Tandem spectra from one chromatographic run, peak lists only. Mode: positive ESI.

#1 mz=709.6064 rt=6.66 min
M/Z          int
=========================
366.296      100
367.300      26
368.304      9
501.664      9
207.091      9
149.059      9
272.036      9
315.098      9
482.845      9
438.144      8
533.740      8
133.094      8
297.148      8
707.482      8

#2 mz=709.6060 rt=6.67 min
M/Z          int
=========================
366.299      100
367.298      21
321.400      10
433.305      9
663.326      9
313.154      8
616.772      8
529.290      8
605.294      8
620.168      8
645.936      8
103.968      8
661.385      7
366.379      7

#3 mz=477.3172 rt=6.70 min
M/Z          int
=========================
477.318      100
366.298      16
475.308      9
346.759      8
353.432      8
435.707      8
287.093      8
474.340      8
466.794      7
474.831      7
172.959      7
291.984      7
350.881      7
370.168      7

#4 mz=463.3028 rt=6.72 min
M/Z          int
=========================
463.301      100
461.285      16
226.949      9
387.890      8
375.139      8
375.070      7
254.887      7
461.215      7
399.309      7
243.098      7
341.045      7
170.027      7
249.178      7
311.683      7

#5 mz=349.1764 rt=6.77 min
M/Z          int
=========================
349.178      100
286.173      10
329.167      10
310.206      9
282.140      9
135.004      8
245.063      8
152.097      7
161.128      7
334.228      7
277.085      7
323.949      7
216.920      7
251.167      7

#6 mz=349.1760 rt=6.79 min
M/Z          int
=========================
349.174      100
235.132      13
174.057      13
268.945      13
290.909      11
169.122      10
176.066      10
264.075      10
115.085      9
288.977      9
301.216      9
309.195      9
322.195      9
234.974      9

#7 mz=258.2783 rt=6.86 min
M/Z          int
=========================
258.278      100
249.099      8
226.151      8
219.001      8
170.014      7
227.085      7
178.989      7
211.213      7
90.996       6
107.051      6
125.135      6
188.070      6
213.120      6
241.732      6

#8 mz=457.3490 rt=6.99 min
M/Z          int
=========================
457.348      100
308.071      6
320.887      5
414.023      5
417.281      5
194.908      5
215.057      5
334.661      5
277.211      4
425.834      4
412.942      4
348.986      4
394.025      4
295.121      4

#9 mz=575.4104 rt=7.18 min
M/Z          int
=========================
575.408      100
299.062      11
496.187      11
279.226      11
573.273      10
233.126      9
353.226      9
573.716      9
127.056      9
263.077      9
457.854      8
412.226      8
477.898      8
193.017      8

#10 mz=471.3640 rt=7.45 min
M/Z          int
=========================
471.366      100
429.860      9
450.677      8
161.032      7
258.823      7
354.893      7
215.995      7
402.709      7
123.108      7
242.091      7
297.677      7
394.697      7
424.861      7
427.371      6

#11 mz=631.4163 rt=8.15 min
M/Z          int
=========================
631.418      100
203.051      42
613.405      31
614.409      14
313.272      12
412.362      12
376.323      12
362.917      10
424.900      10
538.239      9
204.051      9
323.194      9
179.144      9
579.247      9

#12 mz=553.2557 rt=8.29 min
M/Z          int
=========================
553.257      100
345.651      6
487.175      6
537.010      6
386.668      6
239.062      6
542.819      6
376.729      5
318.143      5
382.219      5
223.039      5
454.305      5
533.276      5
299.717      5

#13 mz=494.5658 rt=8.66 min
M/Z          int
=========================
494.565      100
226.945      15
171.087      10
449.942      10
302.224      10
431.149      10
362.083      9
242.280      9
257.263      9
144.076      9
186.045      9
271.311      8
283.181      8
152.943      8

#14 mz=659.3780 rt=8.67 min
M/Z          int
=========================
659.374      100
539.422      42
540.425      22
413.330      17
301.211      15
625.801      13
176.027      12
310.192      11
295.076      10
414.359      10
537.070      10
142.939      10
236.087      10
249.099      10

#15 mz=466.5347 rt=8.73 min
M/Z          int
=========================
466.534      100
447.363      8
307.758      7
391.230      7
171.077      7
243.297      6
411.242      6
429.345      6
462.171      6
205.137      6
422.891      6
446.067      6
332.942      6
346.844      6

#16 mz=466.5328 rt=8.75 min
M/Z          int
=========================
466.534      100
242.279      6
369.203      6
447.152      6
159.078      6
370.233      5
375.166      5
464.348      5
362.742      5
204.795      5
232.987      5
242.301      5
365.374      5
210.141      5

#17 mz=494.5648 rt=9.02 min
M/Z          int
=========================
494.566      100
381.297      13
288.924      11
226.950      10
208.121      6
382.465      5
423.347      5
447.792      5
149.955      4
153.051      4
95.089       4
382.816      4
383.314      4
395.166      4

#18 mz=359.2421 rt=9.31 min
M/Z          int
=========================
359.238      100
226.952      26
220.932      14
306.919      10
282.926      10
199.995      9
233.086      9
134.104      9
336.870      9
356.291      9
348.650      9
158.967      8
267.264      8
341.301      8

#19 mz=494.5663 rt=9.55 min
M/Z          int
=========================
494.565      100
242.279      7
226.951      6
270.314      4
492.557      4
288.923      3
292.930      3
302.220      2
426.886      2
435.831      2
171.079      2
492.991      2
380.439      2
381.671      2

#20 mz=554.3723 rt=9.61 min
M/Z          int
=========================
554.370      100
551.900      13
309.093      12
543.385      12
486.663      11
285.296      10
285.094      10
153.157      10
280.172      10
241.030      9
435.172      9
199.110      9
275.171      9
298.313      9

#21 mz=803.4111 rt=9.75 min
M/Z          int
=========================
803.410      100
801.418      74
485.170      21
226.949      17
741.411      16
483.168      16
739.406      14
613.309      13
548.167      10
466.526      10
497.754      9
601.910      9
685.337      9
740.416      9

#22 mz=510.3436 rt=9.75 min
M/Z          int
=========================
508.579      100
510.341      49
385.374      12
507.571      12
435.200      10
267.167      9
355.838      9
373.722      8
361.193      8
503.382      8
305.141      7
387.150      7

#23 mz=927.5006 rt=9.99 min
M/Z          int
=========================
927.497      100
925.497      67
671.258      19
226.950      14
266.145      12
409.212      12
589.334      12
925.607      12
685.374      9
865.536      9
365.204      9
673.263      9
653.280      9
873.089      9

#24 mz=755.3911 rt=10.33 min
M/Z          int
=========================
755.393      100
753.386      39
497.153      22
499.148      21
712.381      19
321.160      19
711.383      15
237.108      11
498.150      9
322.161      8
496.737      8
695.369      8
500.147      7
262.029      7

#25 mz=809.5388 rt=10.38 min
M/Z          int
=========================
809.534      100
721.446      28
226.950      22
569.309      17
791.526      17
373.108      15
158.962      13
498.295      12
722.451      11
497.308      11
598.355      11
243.088      10
600.246      10
155.111      10

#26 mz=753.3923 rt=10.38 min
M/Z          int
=========================
753.390      100
711.381      83
497.144      73
499.147      66
709.375      41
710.380      38
712.379      38
693.345      30
226.947      27
550.749      21
749.510      21
321.169      19
158.963      18
413.269      17

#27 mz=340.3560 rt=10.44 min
M/Z          int
=========================
340.358      100
338.343      14
242.255      8
269.871      8
324.709      8
139.987      6
89.970       6
338.248      6
158.156      6
86.974       6
321.320      4

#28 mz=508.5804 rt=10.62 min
M/Z          int
=========================
508.580      100
270.319      13
226.952      12
184.917      10
506.558      8
469.270      7
253.874      7
304.887      6
306.892      6
407.058      6
254.881      6
297.818      6
375.286      6
414.794      6

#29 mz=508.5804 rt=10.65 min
M/Z          int
=========================
508.578      100
226.957      11
506.559      10
270.330      8
395.223      7
301.372      7
505.332      7
333.257      6
199.019      6
286.277      6
256.265      6
256.293      5
268.293      5
340.354      5

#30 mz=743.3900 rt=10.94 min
M/Z          int
=========================
743.387      100
741.390      56
226.951      20
467.137      14
723.382      13
265.145      12
442.880      12
430.906      12
683.352      11
724.372      11
468.145      11
469.146      10
738.977      10
487.144      10

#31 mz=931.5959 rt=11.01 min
M/Z          int
=========================
931.598      100
565.281      79
566.286      60
226.955      20
567.293      17
845.589      15
844.580      14
607.267      11
660.795      11
493.270      11
653.292      11
654.302      10
796.760      10
589.247      10

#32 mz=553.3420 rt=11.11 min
M/Z          int
=========================
497.276      100
498.282      29
441.220      13
442.222      6
499.280      6
553.343      6
550.534      6
508.544      4
350.810      4
551.616      4
550.616      4
464.514      4
550.399      4
551.665      4

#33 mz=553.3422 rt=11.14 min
M/Z          int
=========================
497.279      100
498.278      49
441.217      24
226.954      19
97.102       18
335.702      12
508.545      12
550.637      11
115.949      10
264.978      10
362.911      10
488.268      10
551.620      9
254.289      9

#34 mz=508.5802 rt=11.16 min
M/Z          int
=========================
508.580      100
270.317      9
506.554      7
226.945      7
256.295      5
361.310      5
242.924      5
438.232      5
443.028      5
505.818      5
231.061      4
306.902      4
208.934      4
185.895      4

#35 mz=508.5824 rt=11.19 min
M/Z          int
=========================
508.581      100
506.559      13
505.351      10
466.310      9
226.960      9
462.784      9
420.488      8
284.329      7
492.538      7
505.521      7
429.301      7
488.514      6
256.296      6
466.490      5

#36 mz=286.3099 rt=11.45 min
M/Z          int
=========================
286.312      100
284.330      10
284.295      10
216.921      6
245.886      2
187.080      2
144.103      2
186.015      2
107.965      2
228.023      2
243.879      2
233.091      2
150.822      2
246.875      2

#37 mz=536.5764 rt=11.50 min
M/Z          int
=========================
536.573      100
284.292      15
534.558      14
494.540      14
268.956      13
512.541      11
534.606      10
363.800      9
520.562      9
432.915      8
316.799      8
362.154      8
472.972      8
533.340      8

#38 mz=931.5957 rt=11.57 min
M/Z          int
=========================
931.592      100
566.286      55
226.951      47
565.278      38
362.950      23
653.299      22
567.292      19
493.258      17
593.282      17
867.626      17
566.889      16
522.303      15
547.246      15
844.595      14

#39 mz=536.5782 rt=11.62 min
M/Z          int
=========================
536.576      100
534.533      15
200.952      13
284.294      12
534.595      11
533.549      11
520.612      9
533.852      8
426.233      8
494.531      8
231.059      7
399.186      7
489.815      7
216.923      7

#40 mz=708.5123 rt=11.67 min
M/Z          int
=========================
495.263      100
708.503      60
663.453      48
551.325      24
664.456      24
552.320      23
665.482      19
226.957      18
439.198      17
496.265      16
362.932      13
705.473      12
440.199      11
497.260      11

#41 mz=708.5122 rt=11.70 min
M/Z          int
=========================
495.264      100
708.512      66
663.452      66
551.327      53
664.457      40
496.268      31
439.201      31
607.390      25
552.333      17
383.141      14
665.457      10
497.273      7
705.461      6
494.769      5

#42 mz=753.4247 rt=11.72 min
M/Z          int
=========================
685.432      100
686.437      66
226.948      24
709.376      20
711.377      19
687.439      13
750.524      13
688.456      12
98.012       10
710.378      10
551.344      9
566.896      8
753.419      8
456.839      8

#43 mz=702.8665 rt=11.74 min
M/Z          int
=========================
430.912      100
226.950      68
158.963      38
495.262      26
362.925      26
663.452      24
566.885      20
551.326      18
498.892      13
431.915      11
634.865      11
699.472      11
153.130      9
432.914      8

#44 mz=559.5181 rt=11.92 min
M/Z          int
=========================
559.515      100
226.949      23
516.503      13
218.918      9
555.858      7
366.890      7
557.553      7
308.383      7
420.863      7
517.520      7
352.884      7
391.879      7
446.980      7
526.327      6

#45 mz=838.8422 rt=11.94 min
M/Z          int
=========================
226.951      100
566.886      38
158.960      28
702.862      22
498.903      21
430.913      21
227.955      17
362.924      15
346.808      11
634.872      10
770.848      10
444.917      9
175.126      8
160.964      8

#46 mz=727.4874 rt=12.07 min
M/Z          int
=========================
685.435      100
686.435      50
687.451      17
727.484      9
226.952      6
158.960      6
420.883      5
592.804      5
524.830      4
688.439      4
320.856      3
725.395      3
228.958      3
505.022      3

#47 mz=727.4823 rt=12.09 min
M/Z          int
=========================
685.438      100
686.439      46
687.447      15
727.481      12
362.927      5
430.904      4
685.240      4
665.769      3
703.452      3
509.290      3
592.805      3
439.238      3
216.917      3
704.433      3

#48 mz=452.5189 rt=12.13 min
M/Z          int
=========================
452.518      100
404.280      9
423.185      8
191.982      8
226.950      8
340.722      8
413.274      8
230.889      7
140.145      7
450.331      7
337.840      7
362.924      7
237.131      6
418.249      6

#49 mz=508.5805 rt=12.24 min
M/Z          int
=========================
508.577      100
506.573      9
506.502      8
226.237      8
464.530      7
480.541      7
371.157      6
506.534      6
123.046      6
162.937      6
284.283      5
158.958      5
226.953      5
493.513      5

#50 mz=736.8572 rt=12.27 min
M/Z          int
=========================
226.949      100
362.922      33
430.912      30
494.568      16
702.871      16
294.939      13
411.911      13
566.890      13
507.314      12
703.419      12
456.845      11
498.900      11
611.291      11
669.547      11

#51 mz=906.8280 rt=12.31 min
M/Z          int
=========================
226.952      100
430.915      57
362.927      33
634.882      33
702.862      29
158.965      23
662.300      21
294.944      20
566.882      20
903.570      18
904.572      16
770.842      15
772.866      14
498.896      13

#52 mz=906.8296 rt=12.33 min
M/Z          int
=========================
226.953      100
634.874      37
362.929      32
430.912      27
770.850      26
702.867      25
158.963      20
566.889      15
903.584      14
294.943      11
635.888      11
494.586      9
498.905      9
904.572      9

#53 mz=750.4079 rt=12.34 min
M/Z          int
=========================
709.381      100
710.379      62
226.951      41
711.382      33
494.564      16
158.963      16
294.934      15
712.381      15
747.715      14
430.918      14
746.850      14
685.427      14
747.846      10
590.870      10

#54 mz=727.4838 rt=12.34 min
M/Z          int
=========================
685.436      100
686.439      47
687.444      24
727.494      22
158.963      9
226.946      8
494.586      7
629.483      6
226.077      6
160.969      6
301.205      6
725.510      6
685.152      6
379.913      5

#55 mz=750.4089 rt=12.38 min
M/Z          int
=========================
709.380      100
711.381      65
710.381      43
712.381      19
226.949      10
746.843      9
693.345      9
497.303      8
713.380      8
694.341      6
494.571      5
695.351      4
158.960      3
430.909      3

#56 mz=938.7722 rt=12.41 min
M/Z          int
=========================
226.949      100
430.904      28
158.964      25
362.928      21
702.858      17
294.944      17
566.904      16
770.846      15
834.318      14
634.877      14
330.737      14
498.895      13
377.085      12
430.950      12

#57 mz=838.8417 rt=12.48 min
M/Z          int
=========================
226.950      100
566.888      49
702.859      35
430.914      35
634.872      35
158.961      23
362.926      16
498.897      16
770.853      15
352.889      11
294.937      10
798.314      7
703.891      7
838.829      7

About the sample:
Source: Cyanobacteria
Mass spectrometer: maXis
Study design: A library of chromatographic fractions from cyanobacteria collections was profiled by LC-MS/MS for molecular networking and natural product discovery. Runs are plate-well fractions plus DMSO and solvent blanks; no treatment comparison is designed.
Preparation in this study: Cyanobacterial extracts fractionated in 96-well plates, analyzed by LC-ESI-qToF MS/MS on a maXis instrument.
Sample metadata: method: LC-ESI-qToF MS/MS, maXis
Dataset: Cyanobacteria
